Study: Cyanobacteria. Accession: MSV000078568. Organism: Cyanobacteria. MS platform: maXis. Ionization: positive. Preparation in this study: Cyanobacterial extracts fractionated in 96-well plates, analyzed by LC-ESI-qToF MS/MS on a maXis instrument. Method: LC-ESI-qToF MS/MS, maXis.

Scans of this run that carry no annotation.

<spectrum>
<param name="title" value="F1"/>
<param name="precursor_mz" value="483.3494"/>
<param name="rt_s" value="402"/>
<moz>133.084 177.110 181.197 226.003 227.231 283.172 284.174 289.152 330.192 345.213 346.219 379.153 431.782 453.282 461.272 465.377 466.380 481.303</moz>
<height>112 94 85 88 110 503 147 114 108 1000 161 86 83 99 118 782 455 270</height>
</spectrum>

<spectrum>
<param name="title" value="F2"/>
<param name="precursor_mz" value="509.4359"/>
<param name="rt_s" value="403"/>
<moz>133.083 177.111 183.208 227.235 283.139 309.187 315.287 327.200 328.201 401.449 460.278 465.240 465.376 475.305 499.750 501.718 507.328 507.795</moz>
<height>345 338 145 141 101 107 204 1000 230 107 103 101 107 188 110 110 237 103</height>
</spectrum>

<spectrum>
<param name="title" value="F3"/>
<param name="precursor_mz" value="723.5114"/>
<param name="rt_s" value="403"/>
<moz>175.111 265.084 271.313 277.133 329.122 359.321 361.183 374.174 483.313 485.350 551.806 576.328 607.127 651.278 657.342 680.433 703.035 721.501</moz>
<height>339 355 331 403 355 355 500 363 387 347 379 379 347 371 508 452 379 1000</height>
</spectrum>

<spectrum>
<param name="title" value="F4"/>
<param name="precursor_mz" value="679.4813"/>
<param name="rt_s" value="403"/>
<moz>180.051 184.051 195.053 196.076 205.130 215.067 217.106 229.036 313.166 365.790 384.239 394.252 412.050 448.040 485.210 553.250 677.189 677.468</moz>
<height>300 267 311 294 278 311 511 300 261 300 272 333 511 744 272 278 533 1000</height>
</spectrum>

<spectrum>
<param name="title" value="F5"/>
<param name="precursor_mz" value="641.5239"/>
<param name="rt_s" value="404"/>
<moz>133.084 177.111 184.212 221.135 222.017 265.164 271.262 315.287 364.107 408.099 410.099 424.092 459.281 460.281 575.411 607.129 608.132 639.406</moz>
<height>494 369 190 264 476 291 274 230 235 846 425 235 520 227 182 1000 448 202</height>
</spectrum>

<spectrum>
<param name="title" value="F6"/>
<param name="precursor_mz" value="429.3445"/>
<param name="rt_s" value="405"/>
<moz>133.085 179.121 183.213 197.228 200.126 205.092 219.126 243.146 259.229 272.158 273.099 311.286 329.687 340.205 351.203 384.914 407.204 427.269</moz>
<height>594 415 407 382 407 439 480 407 390 1000 431 374 415 455 423 431 407 382</height>
</spectrum>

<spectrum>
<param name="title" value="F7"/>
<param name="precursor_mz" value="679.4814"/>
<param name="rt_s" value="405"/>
<moz>125.058 130.123 133.082 176.989 217.109 303.111 313.895 363.240 397.110 428.760 457.144 532.509 567.152 596.089 613.302 635.404 677.355 677.477</moz>
<height>247 225 216 212 277 312 199 212 247 225 234 238 208 195 260 195 238 1000</height>
</spectrum>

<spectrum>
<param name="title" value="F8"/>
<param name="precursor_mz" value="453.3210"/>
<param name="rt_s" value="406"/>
<moz>120.081 134.095 155.096 205.090 232.128 248.162 249.164 293.139 351.200 352.200 359.193 374.241 375.244 389.262 399.752 403.256 450.230 450.780</moz>
<height>402 323 253 262 240 445 240 249 410 244 262 1000 423 293 236 454 266 249</height>
</spectrum>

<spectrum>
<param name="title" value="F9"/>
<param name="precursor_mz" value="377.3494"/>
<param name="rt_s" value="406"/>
<moz>81.117 107.071 127.143 133.084 142.933 144.078 177.110 181.093 195.121 245.230 246.126 256.177 301.148 303.080 338.200 343.219 351.707 375.245</moz>
<height>74 66 99 220 74 66 219 73 1000 68 74 81 74 72 66 68 77 183</height>
</spectrum>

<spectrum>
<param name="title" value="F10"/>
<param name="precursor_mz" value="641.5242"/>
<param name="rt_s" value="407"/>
<moz>133.083 177.111 183.209 221.137 222.016 227.238 265.158 271.262 309.193 327.193 410.093 459.276 460.278 575.418 576.419 621.267 639.280 639.407</moz>
<height>720 660 434 740 324 349 796 724 336 307 324 958 396 754 455 400 1000 366</height>
</spectrum>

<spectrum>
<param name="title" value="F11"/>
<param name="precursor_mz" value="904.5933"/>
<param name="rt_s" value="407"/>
<moz>100.111 120.079 241.190 248.163 249.166 276.158 277.155 290.131 291.129 341.259 403.257 404.262 516.339 629.382 630.383 776.494 777.499 778.497</moz>
<height>317 95 66 212 99 167 80 240 75 114 1000 315 131 193 108 597 233 119</height>
</spectrum>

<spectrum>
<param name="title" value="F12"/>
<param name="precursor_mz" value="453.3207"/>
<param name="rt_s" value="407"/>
<moz>100.110 120.079 134.096 221.140 248.163 276.160 277.163 311.207 318.177 351.204 374.244 375.237 388.747 403.253 403.304 404.264 450.298 451.210</moz>
<height>345 650 728 246 478 595 474 246 241 297 659 315 405 1000 276 681 267 409</height>
</spectrum>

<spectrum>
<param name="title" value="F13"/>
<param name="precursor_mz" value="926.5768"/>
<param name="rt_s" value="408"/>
<moz>276.981 292.209 302.183 321.944 407.891 456.736 495.288 540.337 573.112 609.396 613.667 620.311 651.363 814.835 922.014 923.015 924.007 924.527</moz>
<height>333 349 379 394 349 363 371 402 402 1000 424 363 349 402 386 485 356 447</height>
</spectrum>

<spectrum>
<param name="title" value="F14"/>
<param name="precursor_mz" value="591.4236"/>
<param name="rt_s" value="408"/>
<moz>105.068 163.114 175.072 244.919 249.113 305.203 310.144 318.209 334.313 408.180 411.105 504.316 512.889 551.086 589.393 589.415 589.480 589.630</moz>
<height>329 258 264 305 365 425 305 287 269 287 264 264 275 269 869 1000 305 264</height>
</spectrum>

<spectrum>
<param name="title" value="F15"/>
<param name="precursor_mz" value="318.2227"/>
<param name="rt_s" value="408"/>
<moz>102.044 124.078 151.111 160.050 161.059 179.105 183.069 187.027 189.045 227.108 233.071 251.071 256.181 257.223 274.152 277.099 297.266 316.224</moz>
<height>462 361 354 423 369 408 361 392 646 408 807 392 400 438 454 584 361 1000</height>
</spectrum>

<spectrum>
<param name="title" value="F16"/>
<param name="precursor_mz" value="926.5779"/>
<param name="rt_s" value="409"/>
<moz>223.127 253.081 276.160 318.237 385.183 441.054 607.499 609.396 651.359 661.773 740.439 786.524 789.435 841.166 850.991 863.853 922.664 925.005</moz>
<height>769 661 800 862 800 661 800 893 1000 661 784 923 831 954 723 784 692 800</height>
</spectrum>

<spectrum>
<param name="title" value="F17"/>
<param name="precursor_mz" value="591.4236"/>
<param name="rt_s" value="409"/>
<moz>226.095 233.073 254.136 288.925 305.209 319.139 371.065 384.137 388.982 389.657 457.216 547.350 549.788 549.867 554.811 555.684 589.417 589.678</moz>
<height>203 410 217 259 316 377 222 203 212 236 222 330 217 245 207 245 1000 273</height>
</spectrum>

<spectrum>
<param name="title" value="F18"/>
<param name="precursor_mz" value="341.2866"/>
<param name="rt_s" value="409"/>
<moz>103.084 106.082 113.129 145.018 167.034 209.117 227.174 228.033 230.011 233.055 240.228 248.128 252.135 261.126 272.179 283.270 284.017 322.126</moz>
<height>730 699 841 778 778 699 651 699 714 746 714 810 1000 810 841 666 762 810</height>
</spectrum>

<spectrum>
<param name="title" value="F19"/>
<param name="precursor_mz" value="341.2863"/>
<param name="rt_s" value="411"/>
<moz>154.047 185.927 202.127 208.102 209.137 225.219 226.002 234.053 235.129 249.207 253.163 253.214 263.941 277.093 288.148 297.036 300.166 339.086</moz>
<height>714 629 714 629 1000 643 686 529 857 643 614 543 600 586 543 586 900 529</height>
</spectrum>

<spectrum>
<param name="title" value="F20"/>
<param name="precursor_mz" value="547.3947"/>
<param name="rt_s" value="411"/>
<moz>146.070 159.137 178.086 205.110 263.117 283.116 286.303 318.205 333.346 348.054 411.194 463.220 470.181 472.237 499.856 503.328 504.331 545.364</moz>
<height>323 253 294 335 282 329 265 259 259 276 265 265 306 288 259 1000 488 718</height>
</spectrum>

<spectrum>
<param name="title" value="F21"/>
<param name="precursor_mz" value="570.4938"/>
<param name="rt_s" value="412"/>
<moz>133.084 134.087 175.058 177.108 221.134 265.165 271.265 283.170 309.187 315.294 316.282 371.227 453.351 486.667 553.430 554.432 555.431 556.427</moz>
<height>182 48 47 162 64 67 77 58 54 76 59 321 66 44 1000 311 69 55</height>
</spectrum>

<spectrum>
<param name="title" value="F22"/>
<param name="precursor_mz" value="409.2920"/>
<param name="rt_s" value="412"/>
<moz>96.084 127.145 159.024 174.091 183.136 187.150 188.099 195.115 203.111 229.032 250.177 272.166 311.254 365.740 406.152 406.258 406.754 407.180</moz>
<height>614 710 482 651 638 651 506 578 542 518 542 482 494 951 578 1000 614 554</height>
</spectrum>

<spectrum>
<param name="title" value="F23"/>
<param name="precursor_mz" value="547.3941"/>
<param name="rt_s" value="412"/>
<moz>107.062 133.082 156.893 161.021 227.051 239.092 269.108 273.168 296.185 305.163 324.180 363.168 469.042 487.318 503.322 504.330 530.385 545.362</moz>
<height>126 129 129 175 152 132 149 140 249 140 132 135 132 132 169 226 138 1000</height>
</spectrum>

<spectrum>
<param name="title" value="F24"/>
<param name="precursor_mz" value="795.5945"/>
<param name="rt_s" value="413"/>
<moz>219.100 242.084 288.162 291.197 305.101 379.921 388.747 419.110 443.202 464.297 471.327 509.331 509.412 602.146 669.369 678.307 791.575 792.460</moz>
<height>533 578 622 589 567 567 578 567 567 533 645 578 1000 600 600 578 622 733</height>
</spectrum>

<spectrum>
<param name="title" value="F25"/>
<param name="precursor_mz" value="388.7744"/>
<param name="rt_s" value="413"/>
<moz>145.066 183.175 192.061 259.172 263.176 301.126 311.251 314.895 321.241 326.230 350.272 356.347 358.251 360.163 379.161 381.199 387.183 387.252</moz>
<height>86 82 84 87 89 90 132 89 164 87 87 82 105 90 84 82 87 1000</height>
</spectrum>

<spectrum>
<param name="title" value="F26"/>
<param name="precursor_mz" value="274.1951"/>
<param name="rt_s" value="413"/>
<moz>111.114 139.049 158.964 161.064 161.965 163.025 183.076 189.036 194.077 199.148 207.064 213.983 216.117 226.222 231.052 233.070 234.139 250.126</moz>
<height>281 338 281 1000 425 319 544 425 413 287 331 325 275 281 294 718 362 306</height>
</spectrum>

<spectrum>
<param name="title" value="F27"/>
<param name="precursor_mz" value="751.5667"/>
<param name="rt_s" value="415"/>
<moz>163.035 179.074 226.952 241.140 317.241 324.227 355.280 437.301 438.306 504.188 509.789 513.080 626.081 644.198 734.716 742.852 748.358 748.598</moz>
<height>602 566 711 554 578 747 590 819 723 566 566 554 638 590 554 554 615 1000</height>
</spectrum>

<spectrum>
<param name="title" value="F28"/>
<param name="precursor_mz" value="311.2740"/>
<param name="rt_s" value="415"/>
<moz>111.110 123.118 143.889 203.091 214.103 221.149 223.059 227.183 231.157 235.090 262.260 265.175 265.246 274.189 292.224 309.126 309.202 309.241</moz>
<height>59 65 69 63 64 53 60 64 68 55 53 65 56 80 53 77 1000 119</height>
</spectrum>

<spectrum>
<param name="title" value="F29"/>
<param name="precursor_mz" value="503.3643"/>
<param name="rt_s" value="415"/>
<moz>186.086 224.163 225.168 285.183 285.691 337.246 338.253 341.727 342.116 342.229 342.735 343.123 437.278 437.774 438.274 501.342 501.374 501.793</moz>
<height>272 1000 224 236 133 627 152 841 190 463 255 229 819 263 246 345 376 188</height>
</spectrum>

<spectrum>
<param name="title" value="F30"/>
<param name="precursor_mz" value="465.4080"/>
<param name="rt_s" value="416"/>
<moz>117.089 133.084 134.093 161.064 177.110 178.112 183.208 195.121 196.134 221.136 227.233 239.148 283.174 284.177 315.290 337.139 358.167 377.326</moz>
<height>56 490 61 49 340 83 147 117 50 157 95 114 1000 234 135 53 47 55</height>
</spectrum>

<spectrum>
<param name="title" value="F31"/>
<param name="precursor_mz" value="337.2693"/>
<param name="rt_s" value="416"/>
<moz>121.067 121.097 122.014 190.083 222.097 224.164 225.165 232.132 233.073 255.884 260.106 274.083 287.105 287.128 293.200 315.131 321.244 335.221</moz>
<height>100 91 114 91 114 1000 151 100 102 120 108 102 120 110 106 93 93 151</height>
</spectrum>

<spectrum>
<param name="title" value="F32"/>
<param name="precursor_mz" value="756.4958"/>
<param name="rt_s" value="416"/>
<moz>98.060 114.088 126.053 196.130 211.142 212.146 227.171 274.139 324.227 325.229 437.311 438.315 439.322 628.403 629.408 630.431 752.518 753.524</moz>
<height>53 62 76 137 286 67 53 167 1000 210 771 273 51 175 76 57 124 106</height>
</spectrum>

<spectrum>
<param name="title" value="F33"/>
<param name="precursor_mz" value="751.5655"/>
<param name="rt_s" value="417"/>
<moz>133.091 142.080 195.147 211.144 222.192 242.182 249.091 274.136 277.193 324.226 325.236 355.275 362.956 375.287 437.310 515.324 628.404 748.265</moz>
<height>128 163 153 493 140 136 128 276 128 892 133 185 143 136 1000 172 490 138</height>
</spectrum>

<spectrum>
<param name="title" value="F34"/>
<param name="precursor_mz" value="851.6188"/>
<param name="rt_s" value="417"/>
<moz>196.169 221.851 224.163 225.166 226.165 274.139 276.156 337.247 338.249 339.255 415.244 517.325 517.760 547.389 570.328 628.406 726.296 743.345</moz>
<height>55 40 1000 242 45 118 29 920 193 40 30 59 34 94 27 115 28 27</height>
</spectrum>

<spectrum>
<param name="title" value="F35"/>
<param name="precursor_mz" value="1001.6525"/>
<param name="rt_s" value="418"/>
<moz>226.958 304.159 319.047 445.349 508.607 509.272 509.784 510.274 511.272 568.295 634.877 643.156 648.158 656.286 665.355 754.817 778.432 848.537</moz>
<height>353 320 313 333 313 580 1000 320 353 300 320 367 353 300 307 340 427 307</height>
</spectrum>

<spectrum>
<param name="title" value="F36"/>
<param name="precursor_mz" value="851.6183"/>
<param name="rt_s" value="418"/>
<moz>205.774 224.162 225.164 274.141 288.155 337.247 337.317 338.248 339.250 355.275 434.304 515.316 516.316 539.088 547.380 628.402 629.405 806.506</moz>
<height>28 1000 191 101 27 801 27 156 43 34 31 34 30 27 35 67 29 30</height>
</spectrum>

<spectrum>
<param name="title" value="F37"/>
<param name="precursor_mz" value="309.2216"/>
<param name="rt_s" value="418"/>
<moz>127.074 140.137 143.031 235.083 247.104 269.241 277.206 297.157 307.209</moz>
<height>780 700 1000 840 780 780 940 780 800</height>
</spectrum>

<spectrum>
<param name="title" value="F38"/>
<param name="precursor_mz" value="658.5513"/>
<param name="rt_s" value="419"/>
<moz>133.086 177.109 196.159 224.161 323.997 337.247 346.960 355.283 395.229 424.091 434.487 460.277 485.261 491.407 509.802 641.481 642.485 656.314</moz>
<height>315 275 275 835 202 1000 271 220 198 268 220 256 190 202 190 784 293 216</height>
</spectrum>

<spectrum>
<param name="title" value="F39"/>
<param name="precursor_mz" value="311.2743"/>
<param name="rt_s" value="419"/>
<moz>129.092 141.090 183.999 207.207 207.979 211.792 212.768 221.155 230.891 239.079 281.113 286.182 294.248 301.188 304.739 308.681 309.129 309.204</moz>
<height>144 141 157 115 144 115 202 112 125 115 119 183 122 112 131 135 180 1000</height>
</spectrum>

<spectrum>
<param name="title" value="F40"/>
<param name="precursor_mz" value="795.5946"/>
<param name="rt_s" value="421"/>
<moz>149.019 151.045 172.082 177.089 252.025 377.237 399.299 407.208 442.190 505.247 558.338 583.301 623.717 637.401 660.147 717.292 780.492 792.479</moz>
<height>411 617 449 430 411 626 589 486 430 467 449 1000 505 430 421 449 439 439</height>
</spectrum>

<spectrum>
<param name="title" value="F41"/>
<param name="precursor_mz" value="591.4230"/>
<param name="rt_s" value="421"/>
<moz>151.077 167.073 176.029 188.916 243.116 271.165 286.781 291.153 305.187 311.253 347.172 444.056 473.134 524.278 531.257 531.385 543.056 589.426</moz>
<height>80 80 69 68 66 80 75 69 75 107 72 77 84 98 66 71 83 1000</height>
</spectrum>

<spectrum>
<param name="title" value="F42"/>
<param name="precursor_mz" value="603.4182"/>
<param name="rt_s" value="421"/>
<moz>139.116 168.132 196.130 207.056 212.066 218.114 219.111 220.120 230.151 249.123 251.136 307.221 310.236 330.087 418.259 455.194 489.294 601.327</moz>
<height>317 317 1000 360 354 714 329 310 310 329 993 323 304 341 435 366 801 391</height>
</spectrum>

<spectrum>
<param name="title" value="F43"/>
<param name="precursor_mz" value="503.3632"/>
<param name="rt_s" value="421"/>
<moz>128.109 156.100 224.161 239.163 256.153 319.132 327.302 341.725 342.735 345.231 379.157 437.275 437.775 459.300 493.320 501.284 501.339 501.376</moz>
<height>177 432 168 129 170 100 100 202 100 160 133 252 139 166 106 148 526 1000</height>
</spectrum>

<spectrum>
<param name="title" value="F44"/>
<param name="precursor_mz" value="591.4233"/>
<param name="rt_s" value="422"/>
<moz>179.002 218.061 253.062 259.078 262.166 276.110 292.193 311.249 325.202 331.130 332.689 350.085 458.661 525.285 547.351 556.126 564.228 589.424</moz>
<height>77 91 77 79 96 84 75 82 75 77 82 91 86 79 161 86 79 1000</height>
</spectrum>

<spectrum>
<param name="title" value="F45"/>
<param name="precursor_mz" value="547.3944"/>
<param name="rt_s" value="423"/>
<moz>133.089 148.127 161.056 214.957 244.222 246.120 276.901 311.253 331.138 373.681 415.272 436.244 450.104 472.355 503.319 504.328 510.306 545.399</moz>
<height>72 73 89 77 88 81 75 131 73 81 75 120 86 75 105 77 78 1000</height>
</spectrum>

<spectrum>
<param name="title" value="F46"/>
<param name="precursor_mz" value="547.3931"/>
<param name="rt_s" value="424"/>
<moz>128.103 161.056 251.125 271.818 293.197 360.718 382.684 384.177 393.158 397.221 399.311 411.202 503.326 512.295 515.693 531.445 545.090 545.400</moz>
<height>66 72 78 94 66 73 78 67 66 72 69 94 94 70 67 69 78 1000</height>
</spectrum>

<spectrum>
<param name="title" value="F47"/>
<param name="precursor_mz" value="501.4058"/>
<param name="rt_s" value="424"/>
<moz>128.113 156.100 158.967 175.037 191.094 196.168 242.936 252.160 255.172 256.148 257.156 341.245 381.322 390.687 424.866 458.691 471.282 485.377</moz>
<height>652 1000 663 551 596 551 719 539 584 910 596 584 539 528 596 629 618 596</height>
</spectrum>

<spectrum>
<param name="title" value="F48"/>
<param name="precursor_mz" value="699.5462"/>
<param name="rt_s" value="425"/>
<moz>189.050 200.949 226.953 271.254 311.252 355.286 405.264 424.251 485.368 510.224 523.318 531.775 598.127 667.477 669.233 691.572 697.381 697.427</moz>
<height>585 671 585 585 768 1000 561 597 597 646 585 585 549 610 744 610 829 768</height>
</spectrum>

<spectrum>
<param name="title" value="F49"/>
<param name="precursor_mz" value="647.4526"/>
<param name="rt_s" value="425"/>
<moz>143.036 187.932 189.110 204.056 214.061 220.933 281.130 307.144 311.250 312.279 317.907 355.284 374.173 431.257 485.357 628.697 645.373 645.753</moz>
<height>357 318 318 318 306 350 331 287 478 287 287 1000 299 350 535 350 306 318</height>
</spectrum>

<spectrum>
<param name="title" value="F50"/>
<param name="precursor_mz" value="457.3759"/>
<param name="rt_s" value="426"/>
<moz>135.092 147.116 245.037 252.174 263.082 296.183 301.210 316.886 321.240 361.333 381.271 383.207 394.663 396.349 416.173 425.264 443.264 455.269</moz>
<height>650 637 562 675 625 550 687 562 600 537 562 937 550 600 700 1000 650 550</height>
</spectrum>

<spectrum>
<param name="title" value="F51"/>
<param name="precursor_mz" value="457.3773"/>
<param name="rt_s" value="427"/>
<moz>119.086 177.158 189.135 204.147 250.835 256.123 287.193 306.130 313.212 315.166 321.231 342.231 377.662 410.762 415.183 424.269 455.338 455.780</moz>
<height>732 746 760 662 662 718 746 817 817 690 1000 676 704 690 676 958 690 718</height>
</spectrum>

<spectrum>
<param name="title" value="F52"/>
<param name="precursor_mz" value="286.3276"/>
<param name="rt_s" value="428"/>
<moz>107.069 125.096 143.100 145.062 167.995 179.169 203.117 205.161 219.200 225.130 225.235 232.931 239.034 267.139 269.229 284.295 284.330</moz>
<height>691 882 515 544 706 588 838 676 735 662 809 706 515 735 603 691 1000</height>
</spectrum>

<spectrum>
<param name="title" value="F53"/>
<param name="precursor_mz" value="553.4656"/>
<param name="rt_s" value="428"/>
<moz>133.085 343.735 355.101 371.228 373.251 383.194 398.238 406.775 407.238 462.233 462.264 479.225 487.355 488.368 533.254 534.256 551.265 551.354</moz>
<height>153 96 135 164 95 127 100 98 98 133 111 109 173 147 176 102 1000 120</height>
</spectrum>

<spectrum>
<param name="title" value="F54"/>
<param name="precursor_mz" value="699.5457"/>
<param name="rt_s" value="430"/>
<moz>133.080 176.076 177.110 352.282 403.186 551.228 559.261 567.258 568.266 579.247 581.234 595.231 596.263 597.262 598.261 659.656 697.287 697.403</moz>
<height>131 116 118 227 113 151 118 169 184 131 240 129 542 258 149 144 1000 151</height>
</spectrum>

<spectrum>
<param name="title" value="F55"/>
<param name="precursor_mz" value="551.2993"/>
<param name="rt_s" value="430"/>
<moz>204.076 292.138 318.206 359.174 379.231 422.223 461.249 462.253 463.214 485.244 487.356 503.326 508.334 524.280 533.247 534.263 548.361 549.354</moz>
<height>352 407 366 428 331 503 338 414 352 379 517 648 345 566 1000 469 793 697</height>
</spectrum>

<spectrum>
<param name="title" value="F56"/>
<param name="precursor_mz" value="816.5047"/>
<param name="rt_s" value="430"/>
<moz>277.155 328.170 355.288 374.266 375.266 376.306 442.227 464.315 465.319 466.303 485.248 639.412 655.329 710.386 772.417 798.436 799.437 813.485</moz>
<height>129 150 170 440 167 165 122 1000 294 146 283 120 146 118 176 271 230 150</height>
</spectrum>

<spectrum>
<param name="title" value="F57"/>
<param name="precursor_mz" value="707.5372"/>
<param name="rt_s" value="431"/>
<moz>135.087 207.087 288.930 311.255 313.234 323.239 352.290 355.280 356.292 374.255 405.700 409.223 412.184 417.263 435.094 528.225 628.055 705.375</moz>
<height>73 57 68 135 63 59 98 1000 205 97 64 59 55 63 55 57 61 111</height>
</spectrum>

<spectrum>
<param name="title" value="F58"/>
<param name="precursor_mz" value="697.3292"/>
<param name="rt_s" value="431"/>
<moz>111.081 133.087 345.246 355.277 356.907 376.317 537.247 553.207 553.245 567.258 568.261 581.242 582.245 596.259 597.274 598.260 613.276 622.242</moz>
<height>176 158 194 231 222 194 194 243 234 225 210 386 292 1000 386 176 167 179</height>
</spectrum>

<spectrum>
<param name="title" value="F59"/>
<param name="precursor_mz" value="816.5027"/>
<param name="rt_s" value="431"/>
<moz>186.139 319.094 325.282 327.166 331.239 374.267 375.274 395.237 397.211 464.318 493.227 596.164 653.450 655.338 798.438 799.437 813.479 814.504</moz>
<height>434 364 419 1000 364 643 364 372 745 628 388 380 396 543 675 488 411 798</height>
</spectrum>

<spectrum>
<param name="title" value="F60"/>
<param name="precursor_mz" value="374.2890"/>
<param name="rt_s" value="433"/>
<moz>50.990 99.116 107.071 133.081 151.110 177.110 195.121 196.129 275.235 309.199 315.079 353.127 357.283 358.289 370.752 371.258 372.186 372.264</moz>
<height>77 79 107 214 98 218 1000 76 98 149 84 79 88 77 83 93 83 77</height>
</spectrum>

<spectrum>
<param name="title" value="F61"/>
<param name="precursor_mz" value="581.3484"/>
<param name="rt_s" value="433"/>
<moz>411.130 421.239 422.244 423.244 435.258 436.273 465.232 479.235 493.259 494.262 495.258 496.274 499.182 507.275 553.278 554.280 577.413 579.439</moz>
<height>344 489 366 350 306 317 317 377 382 694 608 285 301 296 1000 296 500 538</height>
</spectrum>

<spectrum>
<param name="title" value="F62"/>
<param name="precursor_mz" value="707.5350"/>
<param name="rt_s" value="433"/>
<moz>219.135 273.176 297.106 312.111 325.152 355.112 355.281 356.282 360.923 367.284 457.206 503.303 516.254 552.242 608.244 626.161 662.215 705.381</moz>
<height>87 113 78 80 85 83 1000 376 85 81 170 81 80 81 87 80 80 133</height>
</spectrum>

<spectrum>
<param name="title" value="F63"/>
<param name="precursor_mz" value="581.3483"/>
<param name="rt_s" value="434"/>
<moz>255.162 271.148 292.165 311.256 407.224 419.223 421.237 422.231 465.226 493.254 494.263 495.266 507.267 508.280 552.266 553.273 554.289 578.424</moz>
<height>476 260 281 247 420 260 641 286 312 307 1000 359 606 277 333 740 255 385</height>
</spectrum>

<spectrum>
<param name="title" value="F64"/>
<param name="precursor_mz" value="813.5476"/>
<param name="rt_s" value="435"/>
<moz>137.135 195.065 273.122 355.281 356.277 413.208 453.205 483.323 485.337 501.226 525.226 599.299 623.330 641.350 642.354 739.421 740.405 810.516</moz>
<height>131 124 127 292 140 217 172 192 1000 154 134 131 179 138 167 158 127 152</height>
</spectrum>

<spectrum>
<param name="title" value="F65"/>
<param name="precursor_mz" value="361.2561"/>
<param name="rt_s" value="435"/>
<moz>121.105 140.054 187.063 187.082 193.085 200.095 206.892 221.146 224.091 226.950 245.040 248.128 268.288 279.231 282.108 306.095 345.234 359.196</moz>
<height>727 818 928 746 1000 928 746 800 727 673 800 891 654 782 800 673 837 746</height>
</spectrum>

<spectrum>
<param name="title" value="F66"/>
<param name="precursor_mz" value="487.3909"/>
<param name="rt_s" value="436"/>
<moz>347.229 485.334</moz>
<height>38 1000</height>
</spectrum>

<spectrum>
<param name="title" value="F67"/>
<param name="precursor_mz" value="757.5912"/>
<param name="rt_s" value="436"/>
<moz>109.102 217.109 236.091 269.114 284.148 306.224 325.230 355.283 364.245 387.033 420.275 578.446 618.683 647.818 660.263 663.094 670.352 755.464</moz>
<height>427 436 419 470 410 479 410 1000 436 487 436 496 427 487 419 427 538 837</height>
</spectrum>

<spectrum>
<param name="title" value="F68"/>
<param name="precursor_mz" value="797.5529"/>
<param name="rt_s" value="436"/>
<moz>259.181 309.247 355.277 379.206 429.163 453.210 499.223 505.375 597.333 695.401 696.400 723.432 724.432 725.440 794.610 795.443 795.491 795.551</moz>
<height>507 571 387 394 450 732 465 542 408 1000 859 585 965 415 422 422 655 549</height>
</spectrum>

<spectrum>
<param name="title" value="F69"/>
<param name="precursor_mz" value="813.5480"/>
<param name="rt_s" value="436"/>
<moz>243.081 291.155 355.280 356.281 413.210 453.208 455.205 478.279 483.312 485.330 486.334 515.253 581.271 599.298 641.352 666.356 739.416 740.440</moz>
<height>67 47 592 119 47 83 49 72 110 1000 270 58 58 66 104 62 51 56</height>
</spectrum>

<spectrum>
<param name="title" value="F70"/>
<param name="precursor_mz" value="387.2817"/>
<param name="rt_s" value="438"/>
<moz>117.074 135.112 165.018 213.168 223.142 224.139 233.143 237.157 252.157 253.166 258.154 311.252 339.199 340.192 341.142 341.197 372.255 385.236</moz>
<height>433 496 418 383 390 659 383 518 447 397 610 681 688 624 397 390 383 1000</height>
</spectrum>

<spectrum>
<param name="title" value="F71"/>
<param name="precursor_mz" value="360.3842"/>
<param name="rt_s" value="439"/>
<moz>91.052 91.069 133.089 157.994 181.034 194.904 213.168 218.979 239.174 241.177 268.297 269.301 319.115 322.787 340.249 357.277 358.197 358.293</moz>
<height>135 109 119 99 97 137 103 105 103 103 1000 260 99 109 105 113 101 250</height>
</spectrum>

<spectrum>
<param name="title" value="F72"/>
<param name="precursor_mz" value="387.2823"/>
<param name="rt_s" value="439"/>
<moz>109.109 135.117 153.087 231.030 242.148 248.103 257.151 271.178 280.173 282.179 311.255 315.202 339.194 340.193 342.242 349.158 385.231 385.294</moz>
<height>518 570 447 430 447 465 430 518 456 518 1000 430 456 658 482 456 842 588</height>
</spectrum>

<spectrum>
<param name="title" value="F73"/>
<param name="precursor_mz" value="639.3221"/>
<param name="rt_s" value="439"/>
<moz>129.074 157.090 311.253 434.199 474.212 475.197 497.394 504.252 519.240 520.246 537.265 547.228 548.237 549.254 565.248 621.259 623.365 637.256</moz>
<height>365 371 635 473 449 365 365 413 377 743 371 851 1000 503 389 737 539 683</height>
</spectrum>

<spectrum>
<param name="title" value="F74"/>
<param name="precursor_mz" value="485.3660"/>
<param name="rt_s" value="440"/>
<moz>120.104 146.072 197.131 203.179 250.236 283.177 327.172 345.215 346.216 346.276 347.229 382.248 382.824 454.199 455.221 456.198 466.371 483.320</moz>
<height>112 132 117 112 123 288 112 1000 385 227 264 134 156 260 132 176 178 357</height>
</spectrum>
